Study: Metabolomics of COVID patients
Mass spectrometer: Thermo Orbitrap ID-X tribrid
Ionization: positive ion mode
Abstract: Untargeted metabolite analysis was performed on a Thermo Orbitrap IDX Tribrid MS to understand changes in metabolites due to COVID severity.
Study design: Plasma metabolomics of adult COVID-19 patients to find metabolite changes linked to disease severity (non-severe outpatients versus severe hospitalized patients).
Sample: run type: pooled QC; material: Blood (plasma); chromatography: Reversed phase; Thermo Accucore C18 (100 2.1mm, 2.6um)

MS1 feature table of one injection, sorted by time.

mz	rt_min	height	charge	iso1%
176.0085	0.95	1.5e5	-	-
161.1285	0.96	1.5e6	1	9
156.0768	0.96	1.5e6	1	5
170.0925	0.96	1.3e6	-	-
189.1346	0.96	1.3e6	-	-
120.0656	0.96	1.1e6	-	-
102.0552	0.96	6.5e5	-	-
265.0232	0.96	5.4e5	-	-
152.0318	0.96	5.3e5	-	-
170.0424	0.96	4.9e5	-	-
185.0324	0.96	4.3e5	-	-
148.0039	0.96	3.7e5	-	-
264.9730	0.96	3.7e5	-	-
214.0064	0.96	3.6e5	-	-
131.0533	0.96	3.5e5	-	-
337.0621	0.96	3.2e5	-	-
298.0528	0.96	2.3e5	-	-
241.0297	0.96	2.3e5	-	-
237.0396	0.96	2.3e5	-	-
271.9652	0.96	2.2e5	-	-
177.0072	0.96	2.1e5	-	-
110.0714	0.96	1.9e5	-	-
306.9577	0.96	1.8e5	-	-
133.0972	0.96	1.7e5	-	-
155.0427	0.96	1.7e5	-	-
276.9854	0.96	1.6e5	-	-
150.1125	0.96	1.5e5	-	-
90.0552	0.97	1.8e6	-	-
261.0113	0.97	1.7e6	1	6
84.0446	0.97	1.7e6	1	5
198.0850	0.97	1.3e6	-	-
176.1031	0.97	9.7e5	1	8
318.9700	0.97	6.8e5	-	-
320.9671	0.97	5.2e5	-	-
160.0969	0.97	5.1e5	-	-
198.8622	0.97	5.1e5	-	-
389.9733	0.97	5.0e5	-	-
256.8209	0.97	4.8e5	-	-
378.9255	0.97	4.5e5	-	-
196.8651	0.97	4.4e5	-	-
254.8238	0.97	4.0e5	-	-
212.8391	0.97	4.0e5	-	-
214.8363	0.97	3.9e5	-	-
376.9285	0.97	3.3e5	-	-
214.0590	0.97	3.3e5	-	-
241.0311	0.97	2.9e5	-	-
272.7948	0.97	2.5e5	-	-
405.9473	0.97	2.4e5	-	-
143.1543	0.97	2.2e5	-	-
270.7978	0.97	2.0e5	-	-
207.9984	0.97	1.9e5	-	-
257.0036	0.97	1.9e5	-	-
154.0266	0.97	1.9e5	-	-
106.0865	0.97	1.8e5	-	-
238.8627	0.97	1.7e5	-	-
200.8593	0.97	1.5e5	-	-
181.0084	0.97	1.5e5	-	-
152.0221	0.98	1.3e6	-	-
159.0765	0.98	7.9e5	-	-
122.0813	0.98	7.0e5	-	-
316.1117	0.98	6.2e5	-	-
154.0587	0.98	6.0e5	-	-
121.0721	0.98	5.8e5	-	-
142.9482	0.98	3.8e5	-	-
184.0734	0.98	1.6e5	-	-
219.0476	0.99	9.3e5	-	-
227.1253	0.99	8.9e5	1	8
367.9913	0.99	8.4e5	-	-
115.0634	0.99	5.0e5	-	-
365.1053	0.99	4.2e5	1	13
325.1131	0.99	4.2e5	-	-
323.0117	0.99	4.1e5	-	-
115.0868	0.99	3.6e5	-	-
279.0566	0.99	2.3e5	-	-
170.0327	0.99	2.2e5	-	-
126.0221	0.99	1.8e5	-	-
244.0793	0.99	1.8e5	-	-
227.0639	0.99	1.8e5	-	-
85.0286	1.00	1.0e6	-	-
258.1102	1.00	8.6e5	1	11
223.0926	1.00	6.0e5	-	-
309.1295	1.00	4.4e5	-	-
383.9653	1.00	3.1e5	-	-
133.0739	1.00	1.8e5	-	-
199.0690	1.00	1.7e5	-	-
221.1861	1.01	1.2e6	1	13
406.0417	1.01	8.1e5	1	15
145.0496	1.01	5.6e5	-	-
134.0812	1.01	1.6e5	-	-
156.0268	1.01	1.5e5	-	-
279.1917	1.02	9.0e5	1	14
133.0802	1.02	7.5e5	-	-
239.0640	1.02	7.1e5	-	-
69.0337	1.02	5.2e5	-	-
261.0372	1.02	3.1e5	-	-
231.1453	1.02	2.4e5	-	-
119.0834	1.02	2.2e5	-	-
162.0762	1.02	2.1e5	-	-
117.0678	1.02	1.8e5	-	-
75.0443	1.02	1.7e5	-	-
310.1134	1.02	1.6e5	-	-
257.0745	1.03	9.3e5	1	13
97.0286	1.03	5.8e5	1	8
118.0889	1.03	5.3e5	-	-
129.0547	1.03	4.8e5	-	-
247.1878	1.04	1.2e6	1	8
235.1653	1.04	6.8e5	1	10
134.0271	1.04	5.1e5	-	-
144.0656	1.04	4.4e5	-	-
161.0922	1.04	3.5e5	-	-
231.0477	1.04	3.2e5	-	-
264.1192	1.04	3.0e5	-	-
88.0218	1.04	2.7e5	-	-
461.0728	1.04	1.8e5	-	-
109.0286	1.04	1.8e5	-	-
249.1559	1.05	6.8e5	-	-
205.0820	1.05	4.6e5	-	-
347.0126	1.05	4.0e5	1	25
229.1297	1.05	2.8e5	-	-
263.0528	1.05	2.7e5	-	-
134.0449	1.05	2.3e5	-	-
111.0442	1.05	1.5e5	-	-
119.0162	1.06	7.4e5	-	-
276.1192	1.06	5.0e5	1	14
189.1234	1.06	2.6e5	-	-
157.0608	1.06	2.6e5	-	-
83.0494	1.06	2.4e5	-	-
255.0379	1.06	1.6e5	-	-
155.0540	1.06	1.5e5	-	-
128.0707	1.07	9.1e5	-	-
141.0659	1.07	8.0e5	-	-
190.1187	1.07	2.8e5	-	-
111.0554	1.07	1.8e5	-	-
179.0485	1.07	1.7e5	-	-
128.0819	1.07	1.5e5	-	-
232.2021	1.08	2.3e5	-	-
397.0470	1.08	1.5e5	-	-
120.0656	1.09	9.7e5	-	-
99.0442	1.09	7.2e5	-	-
84.0810	1.09	7.0e5	-	-
127.0391	1.09	6.5e5	-	-
74.0967	1.09	4.8e5	-	-
246.1085	1.09	4.0e5	1	13
107.0493	1.09	3.2e5	-	-
143.0816	1.09	2.8e5	-	-
81.0337	1.09	2.7e5	-	-
87.0443	1.09	2.2e5	-	-
175.1078	1.09	9.3e5	1	7
329.3236	1.09	8.0e5	1	22
117.0548	1.09	6.9e5	-	-
323.9808	1.09	3.9e5	1	12
173.0921	1.09	2.9e5	-	-
273.0485	1.09	2.1e5	-	-
134.1176	1.09	1.8e5	-	-
153.0216	1.09	1.6e5	-	-
187.1441	1.10	3.9e5	-	-
131.1180	1.10	1.8e5	-	-
103.0391	1.11	6.6e5	-	-
171.0765	1.11	2.4e5	-	-
231.0977	1.11	2.1e5	-	-
176.1281	1.11	1.8e5	-	-
129.1023	1.12	1.1e6	1	7
219.1704	1.12	5.6e5	1	11
293.0883	1.12	2.8e5	-	-
293.1059	1.12	2.3e5	-	-
261.1809	1.12	1.9e5	-	-
230.0958	1.13	6.9e5	-	-
334.1609	1.13	1.5e5	-	-
131.0856	1.13	1.5e5	-	-
331.0539	1.15	9.1e5	1	15
145.0989	1.15	2.5e5	-	-
231.1816	1.15	2.3e5	-	-
202.0387	1.15	1.8e5	-	-
86.0966	1.16	7.2e5	-	-
463.0882	1.16	5.1e5	1	16
140.0683	1.16	2.6e5	-	-
229.1184	1.17	1.4e6	1	13
278.1236	1.17	4.6e5	1	21
119.0834	1.17	1.5e5	-	-
259.0926	1.19	3.3e5	-	-
191.0485	1.20	6.8e5	-	-
118.0884	1.20	5.5e5	1	12
144.1064	1.20	2.6e5	-	-
143.0339	1.20	1.7e5	-	-
118.0894	1.20	1.7e5	-	-
84.0810	1.22	9.0e5	-	-
119.0856	1.22	6.4e5	-	-
250.1115	1.22	3.6e5	-	-
148.0968	1.24	9.0e5	1	9
181.0530	1.24	4.8e5	-	-
74.0239	1.24	2.1e5	-	-
118.1228	1.24	1.9e5	-	-
123.0554	1.24	1.5e5	-	-
188.1281	1.25	1.3e6	1	8
317.0561	1.25	4.1e5	-	-
329.2073	1.25	2.1e5	-	-
110.0602	1.25	1.6e5	-	-
146.0271	1.26	5.2e5	-	-
206.1218	1.26	1.7e5	-	-
192.0325	1.26	1.6e6	1	7
381.9860	1.26	1.1e6	1	12
212.1031	1.26	9.7e5	1	10
119.0856	1.26	7.0e5	-	-
156.0768	1.26	5.9e5	-	-
293.0879	1.26	4.2e5	-	-
147.1128	1.26	3.7e5	-	-
142.0863	1.26	3.2e5	-	-
219.0976	1.26	3.0e5	-	-
235.0843	1.26	1.4e5	-	-
293.0905	1.27	4.1e5	-	-
292.1143	1.27	2.2e5	-	-
184.1081	1.27	1.7e5	-	-
133.0496	1.27	1.5e5	-	-
131.0897	1.28	8.6e5	-	-
200.1282	1.28	7.4e5	1	12
101.0033	1.29	5.0e5	-	-
245.1860	1.29	4.0e5	-	-
80.0208	1.29	3.6e5	-	-
162.9737	1.29	3.1e5	-	-
130.0891	1.29	1.9e5	-	-
161.0445	1.29	1.8e5	-	-
397.0470	1.29	1.5e5	-	-
126.0914	1.29	1.5e5	-	-
100.9886	1.29	1.4e5	-	-
189.1234	1.30	8.3e5	1	11
143.1180	1.30	6.6e5	-	-
94.0653	1.30	2.9e5	-	-
146.0924	1.30	2.8e5	-	-
174.1489	1.30	1.9e5	-	-
102.0551	1.31	1.0e6	1	6
161.0921	1.31	6.1e5	-	-
242.5620	1.31	2.7e5	-	-
98.0966	1.31	2.5e5	-	-
151.0577	1.31	1.7e5	-	-
265.0232	1.31	1.7e5	-	-
142.0248	1.32	1.1e6	1	4
87.0265	1.32	2.8e5	-	-
219.0177	1.32	2.3e5	-	-
369.0247	1.32	2.0e5	-	-
172.0404	1.32	1.7e5	-	-
158.0965	1.32	1.6e5	-	-
193.0971	1.33	3.8e5	-	-
373.0167	1.33	1.5e5	-	-
247.0925	1.34	8.6e5	1	9
217.1296	1.34	2.9e5	-	-
262.1286	1.35	1.6e6	1	13
115.0504	1.35	1.5e6	-	-
145.0496	1.35	9.0e5	-	-
88.0395	1.35	3.2e5	-	-
217.1547	1.35	2.6e5	-	-
143.0339	1.35	2.0e5	-	-
205.1205	1.36	3.2e5	-	-
203.1392	1.37	1.3e6	-	-
84.9599	1.37	7.6e5	-	-
371.0199	1.38	1.6e6	1	12
85.0286	1.38	1.2e6	-	-
204.1287	1.38	1.0e6	-	-
204.1140	1.38	2.4e5	-	-
113.0347	1.38	2.3e5	-	-
154.0499	1.38	2.1e5	-	-
370.0238	1.38	2.0e5	-	-
174.9914	1.40	1.8e6	-	-
148.0427	1.40	1.2e6	1	7
204.1295	1.40	5.5e5	-	-
269.1246	1.40	5.3e5	-	-
204.1416	1.40	1.5e5	-	-
114.0664	1.41	1.6e6	-	-
72.0810	1.41	1.2e6	-	-
155.0451	1.41	4.7e5	-	-
347.0126	1.41	4.5e5	-	-
179.0452	1.41	4.5e5	-	-
308.0912	1.41	2.7e5	-	-
73.2743	1.41	1.9e5	-	-
267.0589	1.42	5.9e5	1	13
172.0969	1.42	2.6e5	-	-
131.0340	1.42	2.3e5	-	-
235.0853	1.42	2.2e5	-	-
163.0602	1.42	2.0e5	-	-
337.0147	1.43	3.6e5	-	-
367.9911	1.43	2.2e5	-	-
84.9599	1.44	1.3e6	-	-
214.0823	1.44	8.0e5	1	10
293.1068	1.44	3.4e5	-	-
344.0140	1.44	3.2e5	-	-
231.1704	1.44	2.4e5	-	-
181.0720	1.44	1.7e5	-	-
114.0663	1.45	1.4e6	-	-
443.9862	1.45	2.0e5	-	-
154.0611	1.46	1.5e5	-	-
139.0503	1.46	9.8e5	-	-
172.1332	1.46	7.3e5	1	11
155.0815	1.46	1.7e5	-	-
175.1077	1.46	1.5e5	-	-
191.1026	1.47	1.5e6	1	10
293.0883	1.47	8.0e5	-	-
119.0857	1.47	7.4e5	-	-
293.1076	1.47	6.7e5	-	-
166.0863	1.47	5.5e5	-	-
190.1437	1.47	2.2e5	-	-
143.0337	1.47	1.5e5	-	-
112.0507	1.48	6.1e5	-	-
349.0176	1.48	5.2e5	1	14
104.1072	1.48	2.7e5	-	-
73.2743	1.48	2.6e5	-	-
91.0544	1.48	1.5e5	-	-
235.0854	1.49	3.9e5	-	-
162.1125	1.49	3.2e5	-	-
74.0603	1.49	2.2e5	-	-
192.9641	1.49	1.9e5	-	-
160.0968	1.49	1.7e5	-	-
193.0020	1.49	1.6e5	-	-
182.9366	1.49	1.6e5	-	-
145.0496	1.50	7.5e5	-	-
293.0887	1.50	6.8e5	-	-
188.1030	1.50	2.8e5	-	-
226.9629	1.50	2.1e5	-	-
180.0325	1.51	6.2e5	-	-
132.0656	1.51	3.4e5	-	-
175.0313	1.51	2.9e5	2	29
84.0446	1.52	1.3e6	-	-
292.1393	1.52	8.3e5	1	12
237.0967	1.52	6.2e5	-	-
201.1598	1.52	4.7e5	1	12
235.0989	1.52	3.8e5	-	-
331.0450	1.52	3.5e5	-	-
302.0197	1.52	3.1e5	-	-
131.0856	1.52	2.4e5	-	-
148.0968	1.53	1.7e6	1	8
114.0663	1.53	1.2e6	-	-
160.0604	1.53	1.1e6	1	8
236.0896	1.53	4.0e5	-	-
102.9704	1.53	3.4e5	-	-
144.9921	1.53	2.6e5	-	-
113.0235	1.53	2.0e5	-	-
244.0141	1.53	1.8e5	-	-
286.1399	1.53	1.8e5	-	-
186.1125	1.53	1.6e5	-	-
351.1583	1.53	1.5e5	-	-
273.1082	1.54	1.3e6	1	12
190.1074	1.54	3.7e5	-	-
275.1603	1.54	1.9e5	-	-
72.0810	1.55	9.3e5	-	-
168.1020	1.55	8.4e5	1	9
293.1076	1.55	6.8e5	-	-
235.0992	1.55	4.4e5	-	-
166.0261	1.55	4.3e5	-	-
134.9587	1.55	1.5e5	-	-
111.0555	1.55	1.5e5	-	-
74.0967	1.56	6.0e5	-	-
178.0862	1.56	3.5e5	-	-
243.2067	1.56	2.8e5	-	-
312.1113	1.57	8.3e5	-	-
250.1115	1.57	2.6e5	-	-
129.0523	1.57	2.0e5	-	-
343.1612	1.57	1.7e5	-	-
239.2249	1.58	1.3e6	1	13
294.0958	1.58	5.2e5	-	-
466.0572	1.58	1.9e5	-	-
191.0227	1.58	1.8e5	-	-
329.2471	1.58	1.8e5	-	-
320.1818	1.58	1.7e5	-	-
103.1249	1.59	2.7e5	-	-
247.1288	1.59	1.8e5	-	-
293.0902	1.60	6.8e5	-	-
152.0318	1.60	6.8e5	-	-
228.0980	1.60	6.3e5	1	10
190.1187	1.60	2.1e5	-	-
162.0584	1.60	2.0e5	-	-
187.0714	1.61	7.2e5	1	10
214.0024	1.61	6.7e5	1	9
475.0519	1.62	5.5e5	-	-
235.0996	1.63	4.0e5	-	-
259.0925	1.63	3.3e5	-	-
72.0810	1.64	6.6e5	-	-
235.0854	1.64	3.7e5	-	-
232.0129	1.64	2.6e5	-	-
231.9751	1.64	1.5e5	-	-
293.1076	1.65	6.1e5	-	-
111.0078	1.65	4.9e5	-	-
130.0528	1.65	2.4e5	-	-
120.0656	1.65	2.1e5	-	-
162.0761	1.66	4.3e5	-	-
130.9653	1.66	3.4e5	-	-
134.0448	1.66	3.3e5	-	-
322.0770	1.66	2.2e5	-	-
250.0380	1.66	1.7e5	-	-
321.0131	1.66	1.6e5	-	-
417.0464	1.66	1.5e5	-	-
130.0471	1.66	1.4e5	-	-
118.0864	1.66	1.1e6	-	-
230.9902	1.66	2.8e5	-	-
215.1391	1.67	4.1e5	-	-
276.9868	1.67	3.5e5	-	-
288.0042	1.67	3.5e5	-	-
131.0816	1.67	3.4e5	-	-
157.0132	1.67	3.2e5	-	-
212.0078	1.67	2.5e5	-	-
262.0395	1.67	2.4e5	-	-
144.0656	1.67	2.1e5	-	-
273.1083	1.67	1.9e5	-	-
